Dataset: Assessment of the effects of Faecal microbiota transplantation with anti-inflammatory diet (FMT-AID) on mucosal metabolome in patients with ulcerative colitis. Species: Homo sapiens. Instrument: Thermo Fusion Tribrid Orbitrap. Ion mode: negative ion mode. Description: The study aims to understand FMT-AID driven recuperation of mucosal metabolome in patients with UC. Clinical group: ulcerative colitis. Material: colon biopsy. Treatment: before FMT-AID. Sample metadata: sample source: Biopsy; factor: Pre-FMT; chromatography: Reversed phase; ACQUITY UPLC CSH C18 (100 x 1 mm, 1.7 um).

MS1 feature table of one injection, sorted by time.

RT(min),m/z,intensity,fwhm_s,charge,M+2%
13.56,236.878,7.5e3,11,-,-
13.56,574.760,7.1e3,34,-,-
13.56,184.098,4.8e3,14,-,-
13.59,489.829,6.3e3,14,-,-
13.62,183.913,6.7e3,12,-,-
13.62,238.891,4.6e3,16,-,-
13.65,174.960,7.9e3,20,-,-
13.65,153.056,6.0e3,16,-,-
13.68,90.994,4.3e4,25,-,-
13.68,388.874,5.6e3,14,-,-
13.71,146.923,2.8e4,9,-,-
13.71,96.961,9.4e3,14,-,-
13.74,350.859,6.2e3,12,-,-
13.79,112.999,1.4e4,18,-,-
13.79,280.938,6.8e3,12,-,-
